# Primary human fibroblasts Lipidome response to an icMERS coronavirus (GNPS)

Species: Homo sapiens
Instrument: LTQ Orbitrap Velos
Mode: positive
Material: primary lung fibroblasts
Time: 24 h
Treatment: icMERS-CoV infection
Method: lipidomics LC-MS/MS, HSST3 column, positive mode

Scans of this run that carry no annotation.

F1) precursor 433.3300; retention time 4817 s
strong (>30%): 289.137 320.939 322.957 415.385
medium (5-30%): 127.056 141.095 149.036 208.949 210.981 275.164 293.244 307.115 318.847 322.030 324.005 375.187 416.413

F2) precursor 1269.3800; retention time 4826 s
strong (>30%): 1252.505 1269.384
medium (5-30%): 708.437 989.745 1039.191 1209.414 1251.780
weak (<5%): 666.857 680.802 694.772 967.148 1043.838 1109.186 1198.914 1216.508 1242.257

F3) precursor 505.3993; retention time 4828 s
strong (>30%): 487.578
medium (5-30%): 281.132 283.081 389.474 403.466 417.393 420.208 431.192 445.486 463.554 488.531 497.007
weak (<5%): 222.043 301.078 343.253 447.321 471.430 489.276

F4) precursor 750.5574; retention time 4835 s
strong (>30%): 364.291 387.225 390.292 392.407 626.762 690.707 732.774
medium (5-30%): 361.307 609.526 618.783 632.646 652.724 665.398 692.613 706.361 707.574 732.068 733.651

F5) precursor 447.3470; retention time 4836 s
strong (>30%): 141.039 289.061 307.190
medium (5-30%): 85.097 99.067 148.974 431.213
weak (<5%): 429.477

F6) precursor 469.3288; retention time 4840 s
strong (>30%): 329.272 409.291 451.427 452.539
medium (5-30%): 330.405 385.383 425.717 461.292

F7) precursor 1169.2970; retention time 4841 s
strong (>30%): 835.800 997.400 1151.338 1152.157
medium (5-30%): 300.347 331.084 573.691 588.634 799.443 967.379 979.816 1019.933 1025.629 1057.211 1082.099 1109.173 1128.125 1148.469

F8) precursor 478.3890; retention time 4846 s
strong (>30%): 460.329 461.396
medium (5-30%): 371.225 381.105 393.280 415.377 418.483 419.495 420.257 437.240 442.290 443.402 446.330 462.401 469.920
weak (<5%): 335.287 359.106 434.398

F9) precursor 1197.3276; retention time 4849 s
strong (>30%): 545.641 1137.452 1179.283
medium (5-30%): 465.220 625.828 648.798 754.896 992.314 1065.329 1070.323 1081.118 1082.162 1106.146 1111.068 1124.580 1159.660 1165.677 1180.282

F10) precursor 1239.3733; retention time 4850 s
strong (>30%): 373.133 505.439 1001.799 1075.164 1089.660 1111.450 1179.384 1186.491 1191.376 1195.399 1221.542 1222.450 1230.437 1237.598
medium (5-30%): 848.095 1104.324 1128.126 1182.333

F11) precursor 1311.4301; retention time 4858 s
strong (>30%): 1294.679
medium (5-30%): 599.687 630.864 695.841 707.456 709.765 751.004 1019.971 1041.277 1051.920 1226.705 1233.191 1252.021 1269.625 1275.830 1293.245 1294.067 1295.755

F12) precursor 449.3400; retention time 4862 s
strong (>30%): 141.083 142.167 289.278 290.204 291.258 431.417
medium (5-30%): 143.161 149.044 151.127 308.235 309.258 323.384 389.297 391.412 403.430 413.505 432.375 433.323

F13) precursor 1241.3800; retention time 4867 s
strong (>30%): 1181.043 1223.527 1224.560
medium (5-30%): 636.541 759.730 830.742 863.047 916.954 981.854 995.414 1014.161 1045.482 1056.776 1069.010 1156.713 1165.659 1209.540 1212.076

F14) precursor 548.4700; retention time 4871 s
strong (>30%): 112.114 120.995 133.086 237.173 257.082 300.199 301.849 434.443 491.990 525.565 546.318

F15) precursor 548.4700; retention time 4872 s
strong (>30%): 475.571 530.561 531.502
medium (5-30%): 296.339 305.267 306.216 362.305 422.402 461.329 463.326 471.423 474.862 488.439 489.442 490.492 502.532 504.285 532.401

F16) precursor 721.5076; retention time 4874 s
strong (>30%): 595.528 661.621 703.820 704.795 705.690
medium (5-30%): 184.055 353.290 433.326 515.421 589.527 636.403 647.530 663.634 673.873 686.138 688.510 702.889 712.831

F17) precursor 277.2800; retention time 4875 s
strong (>30%): 132.119 146.149
medium (5-30%): 235.218 259.215
weak (<5%): 221.152 260.061

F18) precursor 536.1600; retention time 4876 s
strong (>30%): 149.045 281.051 299.061 415.036
medium (5-30%): 167.055 221.084 223.063 239.094 341.017 344.976 359.028 417.856 476.869 503.106

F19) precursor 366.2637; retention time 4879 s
strong (>30%): 348.331 349.392
medium (5-30%): 239.274 306.326 307.220 308.359 309.258 310.235 321.342 322.307 330.337 338.282 340.167
weak (<5%): 240.212 261.120 279.333

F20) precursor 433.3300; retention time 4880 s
strong (>30%): 98.984 210.950
medium (5-30%): 208.953 320.919
weak (<5%): 212.946 322.916

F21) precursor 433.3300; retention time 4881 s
strong (>30%): 275.135 320.925 322.944 415.398
medium (5-30%): 85.080 141.151 208.989 210.969 289.065 293.195 307.248 318.994 322.032 323.871 345.177 416.325
weak (<5%): 149.056

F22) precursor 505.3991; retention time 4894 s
strong (>30%): 487.515 488.437
medium (5-30%): 281.146 282.050 283.028 341.416 417.248 445.487 447.420 449.452 459.477 461.374 463.392 469.697 470.459 477.513 497.017
weak (<5%): 297.130

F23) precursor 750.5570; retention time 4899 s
strong (>30%): 364.319 390.446 626.750 732.852 733.714
medium (5-30%): 361.386 365.331 387.218 392.392 522.497 609.790 652.696 663.584 665.698 690.762 692.287 707.743 741.374

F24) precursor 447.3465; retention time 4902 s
strong (>30%): 141.082 289.105
medium (5-30%): 85.084 99.060 307.188 431.112
weak (<5%): 149.014 287.824

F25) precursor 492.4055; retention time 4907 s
strong (>30%): 432.411 447.274 474.463 475.417
medium (5-30%): 343.260 391.320 405.380 407.281 419.367 429.292 433.317 434.291 435.491 437.351 456.694 457.424 483.574 484.483

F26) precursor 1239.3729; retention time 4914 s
strong (>30%): 808.709 886.729 891.809 953.130 995.441 1068.218 1090.705 1091.838 1131.087 1152.451 1204.099 1221.483
medium (5-30%): 608.293 933.255 985.729 1166.639 1188.506 1227.189

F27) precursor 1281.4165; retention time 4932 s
strong (>30%): 784.892 1217.318 1226.470 1263.645 1264.550
medium (5-30%): 603.615 729.334 742.617 939.883 1015.708 1027.925 1030.035 1045.933 1149.255 1208.277 1233.986 1238.331 1246.516

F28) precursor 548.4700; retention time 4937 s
strong (>30%): 106.102 120.995 123.116 133.085 267.750 352.949 500.421 509.765

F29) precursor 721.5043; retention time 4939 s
strong (>30%): 184.129 661.528 703.001 703.854 704.786
medium (5-30%): 547.472 580.762 595.599 633.697 635.779 643.826 648.846 663.749 675.897 685.846 687.826 705.887 713.172

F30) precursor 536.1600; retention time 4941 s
strong (>30%): 149.045 281.051 299.061 415.036
medium (5-30%): 167.055 221.084 223.063 239.094 341.017 344.976 359.028 417.857 476.869 503.106

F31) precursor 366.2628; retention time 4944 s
strong (>30%): 348.359 349.354
medium (5-30%): 239.287 279.131 282.325 290.269 306.302 320.365 325.255 331.386
weak (<5%): 134.077 180.149 292.328 295.210 307.238 330.310 340.255

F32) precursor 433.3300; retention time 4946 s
strong (>30%): 98.984 210.949
medium (5-30%): 208.953 320.918 322.916

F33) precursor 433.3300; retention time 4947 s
strong (>30%): 275.174 320.938 322.948
medium (5-30%): 127.107 141.082 208.983 210.946 289.140 293.265 307.246 318.934 321.870 323.988 375.288 415.371 416.368
weak (<5%): 389.389

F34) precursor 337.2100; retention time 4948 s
strong (>30%): 109.101 123.080 123.117 143.085 147.115 151.149 161.905 179.028 219.173 225.115 232.833 313.116 319.260 319.298

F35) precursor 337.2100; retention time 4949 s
strong (>30%): 319.333
medium (5-30%): 183.163 197.212 261.268 275.283 277.205 279.234 295.330 301.257 302.213 320.289
weak (<5%): 112.938 123.129 235.201 239.271 280.184 292.139

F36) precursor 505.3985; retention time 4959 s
strong (>30%): 283.138 487.511 488.428 497.137
medium (5-30%): 281.179 361.070 391.434 417.244 429.456 431.277 443.419 445.504 447.288 449.450 463.286 469.498 473.542 489.238

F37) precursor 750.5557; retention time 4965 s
strong (>30%): 364.276 387.365 390.364 626.704 665.432 732.545 733.556
medium (5-30%): 184.079 361.314 392.332 607.613 609.669 652.733 676.741 688.783 690.559 691.563 692.462

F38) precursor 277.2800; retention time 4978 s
strong (>30%): 132.093 146.089
medium (5-30%): 146.929 259.179
weak (<5%): 260.181

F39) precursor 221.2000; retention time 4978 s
strong (>30%): 221.201
weak (<5%): 160.926 165.054

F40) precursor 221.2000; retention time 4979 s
strong (>30%): 161.009 203.089
medium (5-30%): 118.139 123.080 134.963 147.122 151.115 162.012 163.170 165.113 175.084 179.162 190.070 193.222 204.042
weak (<5%): 95.045 132.060

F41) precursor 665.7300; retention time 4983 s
strong (>30%): 609.480 646.910 647.887
medium (5-30%): 353.393 553.463 608.551 630.692 648.824
weak (<5%): 552.435

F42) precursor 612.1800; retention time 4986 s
strong (>30%): 149.045 221.084 285.009 287.006 355.069 356.070 357.067
medium (5-30%): 223.080 239.094 241.090 281.051 283.048 286.009 299.061 300.061 301.059 402.982 420.992

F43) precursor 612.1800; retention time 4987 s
strong (>30%): 355.099 356.098 357.109
medium (5-30%): 579.194 593.607 594.628 595.506
weak (<5%): 283.219 372.450

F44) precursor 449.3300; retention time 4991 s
strong (>30%): 141.076 142.110 290.208 291.157 309.256 431.416
medium (5-30%): 143.124 150.057 289.173 307.017 308.288 387.473 389.342 391.331 405.229 421.451 432.394 433.137

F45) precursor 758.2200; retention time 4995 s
strong (>30%): 184.073 299.061
medium (5-30%): 149.044 221.084 225.042 239.094 281.051 341.017 355.069 359.028 415.036 429.088 503.107

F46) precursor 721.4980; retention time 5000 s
strong (>30%): 661.467 702.805 703.709 704.751
medium (5-30%): 184.043 447.494 589.487 595.514 597.667 633.365 637.084 647.623 650.914 662.283 663.375 678.626 685.557 705.500

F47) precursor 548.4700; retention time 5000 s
strong (>30%): 90.054 97.975 109.101 113.842 123.117 134.926 138.923 161.104 165.058 194.946 351.982 385.166 450.939 518.224

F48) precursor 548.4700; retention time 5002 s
strong (>30%): 475.538 530.554 531.517
medium (5-30%): 281.292 306.231 341.325 411.355 418.455 461.453 471.526 474.701 488.458 489.364 490.469 502.611 513.453 529.873 532.383

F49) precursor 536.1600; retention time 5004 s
strong (>30%): 149.045 281.051 299.061 415.036
medium (5-30%): 167.055 221.084 223.063 239.095 341.017 344.976 359.028 417.857 476.870
weak (<5%): 326.965

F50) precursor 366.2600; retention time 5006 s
strong (>30%): 348.358 349.355
medium (5-30%): 180.016 239.261 249.219 278.245 279.970 281.209 284.331 292.275 303.162 306.341 307.174 308.197 309.230 324.275 331.278 340.358

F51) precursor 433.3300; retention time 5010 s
strong (>30%): 98.984 210.949
medium (5-30%): 208.953 320.918
weak (<5%): 212.947 322.916

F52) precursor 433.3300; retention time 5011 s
strong (>30%): 320.954 322.962
medium (5-30%): 85.105 127.167 141.095 149.007 210.982 275.202 289.121 307.271 318.975 321.889 415.390 416.397
weak (<5%): 209.127 293.174 345.182

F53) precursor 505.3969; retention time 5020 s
strong (>30%): 487.523 496.774
medium (5-30%): 227.184 271.098 281.041 283.130 389.465 417.156 420.259 429.391 445.383 446.342 447.405 461.303 469.401 488.358
weak (<5%): 431.244 463.476

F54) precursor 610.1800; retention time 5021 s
strong (>30%): 355.069
medium (5-30%): 149.045 167.055 221.084 239.094 281.051 285.009 296.331 297.334 299.061 352.393 353.397 400.984 415.036 418.995 591.662
weak (<5%): 344.976 592.665

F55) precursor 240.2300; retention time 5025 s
strong (>30%): 100.084 181.205
medium (5-30%): 141.143 164.208 180.166 222.263 223.174

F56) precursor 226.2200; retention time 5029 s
strong (>30%): 166.093 167.116
medium (5-30%): 100.101 123.051 141.140 150.150 155.203 168.071 169.211 208.150 209.236

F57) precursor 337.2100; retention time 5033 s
strong (>30%): 319.274
medium (5-30%): 179.152 193.170 263.257 275.260 277.277 279.295 293.233 295.338 301.340 309.266 320.203
weak (<5%): 203.224 252.240 280.315 283.296

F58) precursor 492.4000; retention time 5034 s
strong (>30%): 447.420 474.502 475.400
medium (5-30%): 287.104 343.224 349.372 380.311 392.986 407.336 417.498 432.457 433.386 434.373 435.343 446.511 457.419 476.416 483.796

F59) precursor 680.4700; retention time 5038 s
strong (>30%): 662.633 663.569
medium (5-30%): 356.651 568.578 593.769 595.400 596.269 619.821 620.663 622.727 624.603 627.402 636.609 637.584 644.969 645.606 648.515 664.378

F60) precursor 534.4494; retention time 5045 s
strong (>30%): 516.533 517.494
medium (5-30%): 296.353 449.170 460.711 474.376 475.411 476.395 481.393 502.278 518.309
weak (<5%): 385.218 386.255 387.284 446.388 458.395 461.403

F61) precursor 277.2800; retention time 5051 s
strong (>30%): 132.119 146.158
medium (5-30%): 203.162 235.213 259.251
weak (<5%): 221.138

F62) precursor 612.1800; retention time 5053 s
strong (>30%): 355.069 356.070 357.067
medium (5-30%): 149.045 221.084 223.080 239.094 241.091 281.051 285.009 287.006 299.061 301.059 402.981 417.034 420.992 491.053
weak (<5%): 222.085

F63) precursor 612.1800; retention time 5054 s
strong (>30%): 355.101 356.113 357.082
medium (5-30%): 579.191 595.110
weak (<5%): 281.114 593.800

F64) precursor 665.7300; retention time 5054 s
strong (>30%): 665.735
medium (5-30%): 352.393 353.397 646.721 647.725
weak (<5%): 338.377 356.388

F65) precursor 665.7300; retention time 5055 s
strong (>30%): 609.473 646.910 647.801
medium (5-30%): 553.439 607.614 608.572 630.656 648.739
weak (<5%): 552.516 605.533

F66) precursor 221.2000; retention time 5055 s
strong (>30%): 221.201
weak (<5%): 160.926 161.930 165.054 193.122

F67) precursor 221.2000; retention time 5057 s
strong (>30%): 161.053 165.132 203.195
medium (5-30%): 95.129 125.083 177.151 179.213 180.001 204.129
weak (<5%): 77.012 133.106 181.119

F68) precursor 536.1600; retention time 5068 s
strong (>30%): 149.045 281.051 299.061 415.036
medium (5-30%): 167.055 221.084 223.063 239.094 341.017 344.975 359.028 417.856 476.869 503.106

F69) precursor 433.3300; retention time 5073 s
strong (>30%): 98.984
medium (5-30%): 208.953 210.949

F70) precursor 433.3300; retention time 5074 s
strong (>30%): 289.080 320.887 322.893
medium (5-30%): 85.122 127.106 141.132 208.920 210.919 275.102 307.238 319.001 322.017 323.906 345.186 415.355 416.302
weak (<5%): 293.219 373.205

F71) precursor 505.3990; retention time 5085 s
strong (>30%): 487.503
medium (5-30%): 281.118 282.125 283.052 343.223 399.329 415.390 417.217 419.469 420.313 429.383 443.277 445.430 447.357 469.775 488.414 496.967 497.663

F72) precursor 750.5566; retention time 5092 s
strong (>30%): 364.429 387.260 390.363 732.737 733.713
medium (5-30%): 184.123 392.388 609.791 626.654 632.966 665.367 688.339 690.829 691.736 707.687 715.471 732.103 734.868

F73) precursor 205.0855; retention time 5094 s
strong (>30%): 121.101 205.086
medium (5-30%): 106.874 135.117 149.132 163.112 187.147

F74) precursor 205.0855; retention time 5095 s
strong (>30%): 149.043 187.227 188.066
medium (5-30%): 56.976 121.118 123.128 125.152 135.081 145.118 163.090 164.056 177.063
weak (<5%): 86.006 133.126 134.012
